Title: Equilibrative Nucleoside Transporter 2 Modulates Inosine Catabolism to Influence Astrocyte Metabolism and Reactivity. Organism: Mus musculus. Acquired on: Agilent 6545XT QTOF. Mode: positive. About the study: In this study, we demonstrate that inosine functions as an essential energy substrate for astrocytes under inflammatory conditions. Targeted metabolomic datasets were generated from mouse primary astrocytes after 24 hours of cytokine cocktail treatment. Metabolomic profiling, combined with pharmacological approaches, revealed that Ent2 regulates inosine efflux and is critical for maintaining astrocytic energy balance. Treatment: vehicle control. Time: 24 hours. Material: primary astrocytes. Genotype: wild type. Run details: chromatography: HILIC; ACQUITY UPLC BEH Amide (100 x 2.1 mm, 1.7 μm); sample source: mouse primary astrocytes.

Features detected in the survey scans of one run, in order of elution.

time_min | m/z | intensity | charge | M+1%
1.24 | 391.908 | 5.1e2 | - | -
1.24 | 724.884 | 5.0e2 | - | -
1.24 | 606.941 | 4.2e2 | - | -
1.24 | 222.149 | 4.1e2 | - | -
1.24 | 227.156 | 3.8e2 | - | -
1.24 | 508.891 | 3.6e2 | - | -
1.24 | 730.876 | 2.9e2 | - | -
1.24 | 245.101 | 2.8e2 | - | -
1.24 | 203.977 | 2.5e2 | - | -
1.25 | 235.019 | 8.6e2 | - | -
1.25 | 139.075 | 8.3e2 | - | -
1.25 | 140.107 | 6.2e2 | - | -
1.25 | 492.916 | 5.9e2 | - | -
1.25 | 191.154 | 5.5e2 | - | -
1.25 | 490.920 | 5.2e2 | - | -
1.25 | 126.092 | 5.0e2 | - | -
1.25 | 144.082 | 4.9e2 | - | -
1.25 | 90.091 | 4.8e2 | - | -
1.25 | 172.112 | 4.1e2 | - | -
1.25 | 491.358 | 4.0e2 | - | -
1.25 | 206.190 | 3.8e2 | - | -
1.25 | 175.122 | 3.8e2 | - | -
1.25 | 272.929 | 3.5e2 | - | -
1.25 | 252.159 | 3.3e2 | - | -
1.25 | 167.107 | 1.1e3 | - | -
1.25 | 134.096 | 1.0e3 | - | -
1.25 | 212.143 | 1.0e3 | - | -
1.25 | 99.044 | 6.6e2 | - | -
1.25 | 124.110 | 6.3e2 | - | -
1.25 | 164.107 | 5.9e2 | - | -
1.25 | 248.052 | 5.5e2 | - | -
1.25 | 161.107 | 5.1e2 | - | -
1.25 | 346.125 | 5.0e2 | - | -
1.25 | 180.102 | 4.8e2 | - | -
1.25 | 224.201 | 4.4e2 | - | -
1.25 | 240.196 | 4.2e2 | - | -
1.25 | 149.097 | 3.7e2 | - | -
1.25 | 86.970 | 3.4e2 | - | -
1.25 | 220.170 | 3.2e2 | - | -
1.25 | 210.185 | 3.0e2 | - | -
1.25 | 279.156 | 2.9e2 | - | -
1.26 | 70.029 | 1.2e3 | - | -
1.26 | 237.195 | 1.2e3 | - | -
1.26 | 128.107 | 1.1e3 | - | -
1.26 | 216.123 | 1.1e3 | - | -
1.26 | 288.289 | 1.1e3 | - | -
1.26 | 182.153 | 1.1e3 | - | -
1.26 | 101.071 | 9.6e2 | - | -
1.26 | 124.086 | 9.1e2 | - | -
1.26 | 172.096 | 7.3e2 | - | -
1.26 | 180.138 | 6.5e2 | - | -
1.26 | 214.144 | 6.5e2 | - | -
1.26 | 181.123 | 5.9e2 | - | -
1.26 | 226.144 | 5.5e2 | - | -
1.26 | 55.990 | 5.5e2 | - | -
1.26 | 168.103 | 5.2e2 | - | -
1.26 | 238.181 | 5.0e2 | - | -
1.26 | 205.134 | 4.9e2 | - | -
1.26 | 166.086 | 4.8e2 | - | -
1.26 | 213.145 | 4.8e2 | - | -
1.26 | 166.122 | 4.5e2 | - | -
1.26 | 144.102 | 4.1e2 | - | -
1.26 | 220.206 | 3.8e2 | - | -
1.26 | 212.164 | 3.4e2 | - | -
1.26 | 162.091 | 3.4e2 | - | -
1.26 | 242.136 | 3.2e2 | - | -
1.26 | 147.091 | 3.2e2 | - | -
1.26 | 228.158 | 2.9e2 | - | -
1.27 | 102.091 | 1.2e3 | - | -
1.27 | 95.086 | 1.2e3 | - | -
1.27 | 110.060 | 1.1e3 | - | -
1.27 | 522.596 | 9.2e2 | - | -
1.27 | 55.054 | 6.9e2 | - | -
1.27 | 93.070 | 6.6e2 | - | -
1.27 | 212.128 | 5.2e2 | - | -
1.27 | 168.138 | 5.1e2 | - | -
1.27 | 184.133 | 4.6e2 | - | -
1.27 | 211.133 | 4.4e2 | - | -
1.27 | 110.097 | 4.2e2 | - | -
1.27 | 206.154 | 3.3e2 | - | -
1.27 | 131.071 | 3.1e2 | - | -
1.28 | 96.069 | 1.2e3 | - | -
1.28 | 130.086 | 1.2e3 | - | -
1.28 | 696.435 | 1.0e3 | - | -
1.28 | 87.045 | 9.6e2 | - | -
1.28 | 114.092 | 8.7e2 | - | -
1.28 | 95.060 | 8.6e2 | - | -
1.28 | 96.045 | 8.2e2 | - | -
1.28 | 228.117 | 8.1e2 | - | -
1.28 | 169.133 | 8.1e2 | - | -
1.28 | 112.076 | 7.4e2 | - | -
1.28 | 135.081 | 6.1e2 | - | -
1.28 | 295.154 | 5.5e2 | - | -
1.28 | 167.155 | 4.9e2 | - | -
1.28 | 140.081 | 4.8e2 | - | -
1.28 | 186.112 | 4.8e2 | - | -
1.28 | 250.988 | 4.6e2 | - | -
1.28 | 265.134 | 4.4e2 | - | -
1.28 | 57.070 | 3.3e2 | - | -
1.29 | 652.410 | 1.2e3 | - | -
1.29 | 393.209 | 9.8e2 | - | -
1.29 | 336.974 | 9.8e2 | - | -
1.29 | 99.055 | 9.2e2 | - | -
1.29 | 168.065 | 9.2e2 | - | -
1.29 | 78.034 | 7.9e2 | - | -
1.29 | 114.059 | 7.5e2 | - | -
1.29 | 310.221 | 6.4e2 | - | -
1.29 | 158.027 | 5.7e2 | - | -
1.29 | 100.952 | 5.2e2 | - | -
1.29 | 171.988 | 4.9e2 | - | -
1.29 | 240.232 | 4.1e2 | - | -
1.29 | 98.007 | 4.1e2 | - | -
1.29 | 154.086 | 2.8e2 | - | -
1.30 | 340.259 | 9.5e2 | - | -
1.30 | 82.029 | 7.1e2 | - | -
1.30 | 98.060 | 5.3e2 | - | -
1.30 | 127.086 | 5.1e2 | - | -
1.30 | 453.343 | 1.1e3 | - | -
1.30 | 182.190 | 6.3e2 | - | -
1.30 | 113.071 | 5.8e2 | - | -
1.31 | 290.931 | 6.8e2 | - | -
1.31 | 146.925 | 3.6e2 | - | -
1.32 | 267.146 | 5.7e2 | - | -
1.32 | 132.065 | 5.5e2 | - | -
1.32 | 176.876 | 4.8e2 | - | -
1.32 | 118.122 | 3.9e2 | - | -
1.32 | 285.098 | 3.6e2 | - | -
1.33 | 227.127 | 5.1e2 | - | -
1.33 | 171.102 | 4.0e2 | - | -
1.33 | 326.217 | 4.0e2 | - | -
1.33 | 283.115 | 3.3e2 | - | -
1.34 | 251.126 | 8.3e2 | - | -
1.34 | 109.065 | 6.8e2 | - | -
1.34 | 129.102 | 6.2e2 | - | -
1.34 | 223.132 | 2.9e2 | - | -
1.35 | 169.086 | 1.2e3 | - | -
1.35 | 213.104 | 5.1e2 | - | -
1.35 | 247.094 | 4.0e2 | - | -
1.35 | 183.102 | 8.0e2 | - | -
1.36 | 267.120 | 8.9e2 | - | -
1.36 | 269.159 | 5.8e2 | - | -
1.36 | 313.185 | 5.0e2 | - | -
1.36 | 81.913 | 2.7e2 | - | -
1.36 | 584.355 | 2.5e2 | - | -
1.36 | 186.113 | 2.5e2 | - | -
1.37 | 244.190 | 1.2e3 | - | -
1.37 | 198.186 | 1.1e3 | - | -
1.37 | 208.168 | 4.6e2 | - | -
1.37 | 209.155 | 3.9e2 | - | -
1.37 | 318.939 | 3.8e2 | - | -
1.39 | 174.076 | 8.4e2 | - | -
1.39 | 203.139 | 5.1e2 | - | -
1.39 | 247.115 | 4.6e2 | - | -
1.39 | 251.982 | 3.3e2 | - | -
1.40 | 225.133 | 8.1e2 | - | -
1.41 | 74.060 | 5.9e2 | - | -
1.41 | 144.066 | 2.6e2 | - | -
1.42 | 109.101 | 9.4e2 | - | -
1.42 | 137.097 | 5.1e2 | - | -
1.43 | 195.100 | 9.9e2 | - | -
1.43 | 127.112 | 5.7e2 | - | -
1.43 | 277.085 | 4.6e2 | - | -
1.44 | 107.049 | 3.6e2 | - | -
1.45 | 155.071 | 5.1e2 | - | -
1.45 | 203.049 | 3.1e2 | - | -
1.45 | 383.990 | 8.3e2 | - | -
1.45 | 153.091 | 6.8e2 | - | -
1.45 | 88.076 | 5.5e2 | - | -
1.45 | 85.910 | 3.6e2 | - | -
1.45 | 308.139 | 2.8e2 | - | -
1.46 | 404.087 | 8.0e2 | - | -
1.46 | 461.134 | 6.6e2 | - | -
1.46 | 252.157 | 6.4e2 | - | -
1.46 | 115.076 | 6.0e2 | - | -
1.47 | 190.994 | 5.7e2 | - | -
1.47 | 258.181 | 4.4e2 | - | -
1.47 | 203.089 | 4.1e2 | - | -
1.47 | 241.104 | 3.1e2 | - | -
1.48 | 212.165 | 9.1e2 | - | -
1.48 | 336.974 | 8.1e2 | - | -
1.48 | 83.050 | 6.2e2 | - | -
1.48 | 109.065 | 6.1e2 | - | -
1.49 | 133.015 | 8.8e2 | - | -
1.49 | 371.265 | 7.6e2 | - | -
1.49 | 263.013 | 6.1e2 | - | -
1.49 | 98.060 | 3.7e2 | - | -
1.49 | 181.086 | 3.3e2 | - | -
1.50 | 166.086 | 4.8e2 | - | -
1.50 | 193.122 | 3.6e2 | - | -
1.50 | 194.117 | 9.3e2 | - | -
1.50 | 100.040 | 6.3e2 | - | -
1.50 | 447.344 | 5.1e2 | - | -
1.50 | 327.179 | 4.2e2 | - | -
1.51 | 104.071 | 1.2e3 | - | -
1.51 | 300.968 | 1.1e3 | - | -
1.51 | 134.082 | 9.7e2 | - | -
1.51 | 134.007 | 7.1e2 | - | -
1.51 | 241.030 | 6.9e2 | - | -
1.51 | 141.091 | 5.0e2 | - | -
1.51 | 467.246 | 4.4e2 | - | -
1.51 | 184.180 | 4.2e2 | - | -
1.51 | 118.122 | 3.2e2 | - | -
1.51 | 210.113 | 2.6e2 | - | -
1.52 | 165.999 | 3.8e2 | - | -
1.52 | 322.951 | 2.3e2 | - | -
1.54 | 421.328 | 6.7e2 | - | -
1.54 | 208.100 | 3.6e2 | - | -
1.54 | 151.114 | 3.5e2 | - | -
1.55 | 99.055 | 3.8e2 | - | -
1.55 | 186.112 | 2.9e2 | - | -
1.56 | 97.065 | 1.2e3 | - | -
1.56 | 413.265 | 4.1e2 | - | -
1.56 | 152.108 | 2.8e2 | - | -
1.58 | 213.032 | 9.8e2 | - | -
1.58 | 132.102 | 3.7e2 | - | -
1.58 | 154.087 | 2.9e2 | - | -
1.59 | 157.169 | 5.2e2 | - | -
1.59 | 198.149 | 4.8e2 | - | -
1.59 | 228.193 | 4.7e2 | - | -
1.59 | 94.065 | 4.4e2 | - | -
1.59 | 112.095 | 3.9e2 | - | -
1.60 | 84.045 | 1.0e3 | - | -
1.60 | 200.095 | 9.9e2 | - | -
1.61 | 85.910 | 3.6e2 | - | -
1.63 | 199.191 | 3.9e2 | - | -
1.63 | 255.196 | 3.5e2 | - | -
1.63 | 179.106 | 3.0e2 | - | -
1.64 | 160.901 | 7.3e2 | - | -
1.64 | 130.086 | 5.4e2 | - | -
1.64 | 193.121 | 3.3e2 | - | -
1.65 | 144.085 | 6.1e2 | - | -
1.65 | 137.097 | 5.5e2 | - | -
1.65 | 560.415 | 4.2e2 | - | -
1.65 | 225.198 | 3.7e2 | - | -
1.65 | 200.037 | 3.8e2 | - | -
1.65 | 234.917 | 2.8e2 | - | -
1.66 | 168.065 | 8.2e2 | - | -
1.66 | 126.075 | 4.8e2 | - | -
1.66 | 267.097 | 4.4e2 | - | -
1.66 | 214.086 | 3.4e2 | - | -
1.67 | 73.085 | 3.2e2 | - | -
1.68 | 89.060 | 3.4e2 | - | -
1.69 | 260.186 | 8.0e2 | - | -
1.69 | 251.982 | 4.3e2 | - | -
1.69 | 135.081 | 2.5e2 | - | -
1.70 | 178.134 | 6.2e2 | - | -
1.70 | 222.113 | 5.6e2 | - | -
1.70 | 223.108 | 3.3e2 | - | -
1.70 | 239.127 | 3.0e2 | - | -
1.71 | 262.981 | 3.0e2 | - | -
1.73 | 107.070 | 7.2e2 | - | -
1.73 | 134.060 | 6.8e2 | - | -
1.74 | 100.083 | 4.9e2 | - | -
1.74 | 241.002 | 4.1e2 | - | -
1.75 | 109.076 | 6.6e2 | - | -
1.75 | 112.095 | 4.8e2 | - | -
1.75 | 196.082 | 3.9e2 | - | -
1.75 | 103.955 | 1.1e3 | - | -
1.75 | 143.154 | 3.0e2 | - | -
1.76 | 154.084 | 3.1e2 | - | -
1.76 | 88.076 | 2.8e2 | - | -
1.77 | 448.011 | 6.6e2 | - | -
1.77 | 105.954 | 5.1e2 | - | -
1.77 | 185.127 | 3.0e2 | - | -
1.78 | 93.045 | 7.9e2 | - | -
1.78 | 248.063 | 5.1e2 | - | -
1.78 | 82.998 | 4.8e2 | - | -
1.78 | 196.143 | 4.6e2 | - | -
1.78 | 124.086 | 4.6e2 | - | -
1.78 | 132.102 | 4.3e2 | - | -
1.79 | 108.080 | 7.3e2 | - | -
1.79 | 73.085 | 3.9e2 | - | -
1.80 | 223.977 | 8.1e2 | - | -
1.80 | 152.107 | 3.7e2 | - | -
1.81 | 159.168 | 1.1e3 | - | -
1.81 | 55.054 | 4.9e2 | - | -
1.82 | 339.141 | 4.3e2 | - | -
1.82 | 250.891 | 3.4e2 | - | -
1.82 | 193.122 | 2.4e2 | - | -
1.83 | 370.106 | 7.5e2 | - | -
1.83 | 96.081 | 7.0e2 | - | -
1.83 | 198.196 | 6.8e2 | - | -
1.83 | 102.091 | 4.6e2 | - | -
1.83 | 199.192 | 3.1e2 | - | -
1.84 | 110.096 | 6.4e2 | - | -
1.84 | 83.085 | 6.1e2 | - | -
1.84 | 118.122 | 4.4e2 | - | -
1.84 | 447.344 | 3.1e2 | - | -
1.84 | 413.265 | 2.9e2 | - | -
1.85 | 139.051 | 1.1e3 | - | -
1.85 | 189.073 | 6.2e2 | - | -
1.85 | 70.066 | 4.7e2 | - | -
1.85 | 449.357 | 3.5e2 | - | -
1.85 | 169.133 | 3.5e2 | - | -
1.86 | 255.206 | 1.2e3 | - | -
1.86 | 80.948 | 1.1e3 | - | -
1.86 | 116.053 | 8.3e2 | - | -
1.86 | 100.113 | 6.5e2 | - | -
1.86 | 123.117 | 6.2e2 | - | -
1.86 | 88.022 | 4.3e2 | - | -
1.86 | 157.134 | 4.2e2 | - | -
1.86 | 111.055 | 3.6e2 | - | -
1.86 | 85.028 | 3.4e2 | - | -
1.87 | 96.922 | 7.4e2 | - | -
1.87 | 272.185 | 7.1e2 | - | -
1.87 | 239.015 | 5.7e2 | - | -
1.87 | 330.057 | 5.4e2 | - | -
1.87 | 213.068 | 4.4e2 | - | -
1.88 | 110.035 | 9.7e2 | - | -
1.88 | 427.377 | 8.1e2 | - | -
1.88 | 231.080 | 7.7e2 | - | -
1.88 | 112.895 | 6.9e2 | - | -
1.88 | 124.077 | 6.0e2 | - | -
1.88 | 228.194 | 4.8e2 | - | -
1.88 | 95.024 | 3.9e2 | - | -
1.88 | 483.415 | 3.3e2 | - | -
1.88 | 85.051 | 3.2e2 | - | -
1.88 | 226.180 | 3.2e2 | - | -
1.89 | 201.087 | 1.2e3 | - | -
1.89 | 183.996 | 1.0e3 | - | -
1.89 | 399.347 | 9.1e2 | - | -
1.89 | 112.076 | 8.2e2 | - | -
1.89 | 181.999 | 7.6e2 | - | -
1.89 | 425.362 | 7.5e2 | - | -
1.89 | 391.284 | 7.2e2 | - | -
1.89 | 101.060 | 6.8e2 | - | -
1.89 | 244.011 | 6.1e2 | - | -
1.89 | 225.035 | 5.6e2 | - | -
1.89 | 165.009 | 5.4e2 | - | -
1.89 | 182.081 | 5.2e2 | - | -
1.90 | 118.066 | 9.4e2 | - | -
1.90 | 141.010 | 9.0e2 | - | -
1.90 | 183.023 | 5.9e2 | - | -
1.90 | 345.002 | 3.5e2 | - | -
1.90 | 713.065 | 1.2e3 | - | -
1.90 | 391.053 | 1.0e3 | - | -
1.90 | 715.062 | 9.6e2 | - | -
1.90 | 711.067 | 9.2e2 | - | -
1.90 | 499.057 | 8.9e2 | - | -
1.90 | 393.050 | 8.8e2 | - | -
1.90 | 448.050 | 7.5e2 | - | -
1.90 | 497.059 | 6.4e2 | - | -
1.90 | 709.071 | 5.3e2 | - | -
1.90 | 395.047 | 5.1e2 | - | -
1.90 | 717.060 | 4.8e2 | - | -
1.91 | 501.053 | 6.8e2 | - | -
1.91 | 442.059 | 5.0e2 | - | -
1.91 | 552.058 | 4.5e2 | - | -
1.91 | 389.056 | 4.0e2 | - | -
1.91 | 503.050 | 3.1e2 | - | -
1.93 | 450.047 | 3.5e2 | - | -
1.95 | 1194.086 | 6.0e2 | - | -
1.96 | 124.041 | 9.4e2 | - | -
1.97 | 71.037 | 1.1e3 | - | -
1.97 | 1196.082 | 5.7e2 | - | -
1.98 | 73.034 | 4.4e2 | - | -
1.98 | 339.048 | 3.8e2 | - | -
1.99 | 196.067 | 6.7e2 | - | -
1.99 | 1192.088 | 5.6e2 | - | -
1.99 | 365.550 | 2.8e2 | - | -
1.99 | 1190.091 | 3.6e2 | - | -
2.01 | 554.056 | 4.2e2 | - | -
2.02 | 553.058 | 4.3e2 | - | -
2.04 | 90.061 | 1.2e3 | - | -
2.04 | 234.041 | 5.8e2 | - | -
2.04 | 249.070 | 4.1e2 | - | -
2.04 | 1198.079 | 4.0e2 | - | -
2.04 | 247.072 | 2.8e2 | - | -
2.05 | 107.087 | 1.1e3 | - | -
2.05 | 126.037 | 6.3e2 | - | -
2.06 | 336.052 | 1.2e3 | - | -
2.06 | 143.064 | 9.7e2 | - | -
2.06 | 342.044 | 7.1e2 | - | -
2.06 | 194.070 | 5.9e2 | - | -
2.07 | 289.040 | 7.5e2 | - | -
2.07 | 234.045 | 7.0e2 | - | -
2.07 | 246.170 | 5.2e2 | - | -
2.08 | 81.913 | 3.6e2 | - | -
2.09 | 150.022 | 1.0e3 | - | -
2.09 | 345.002 | 7.3e2 | - | -
2.09 | 185.165 | 6.9e2 | - | -
2.09 | 197.973 | 5.1e2 | - | -
2.09 | 93.020 | 4.7e2 | - | -
2.09 | 285.101 | 4.3e2 | - | -
2.09 | 358.978 | 4.3e2 | - | -
2.09 | 343.005 | 9.2e2 | - | -
2.09 | 110.046 | 7.7e2 | - | -
2.09 | 288.005 | 7.6e2 | - | -
2.09 | 185.993 | 5.7e2 | - | -
2.09 | 341.008 | 4.3e2 | - | -
2.09 | 170.118 | 3.2e2 | - | -
2.10 | 109.101 | 7.1e2 | - | -
2.10 | 236.999 | 5.7e2 | - | -
2.10 | 199.970 | 5.4e2 | - | -
2.10 | 165.054 | 3.8e2 | - | -
2.10 | 235.002 | 3.7e2 | - | -
2.10 | 114.092 | 3.0e2 | - | -
2.10 | 126.020 | 2.8e2 | - | -
2.11 | 81.070 | 1.2e3 | - | -
2.11 | 399.347 | 1.1e3 | - | -
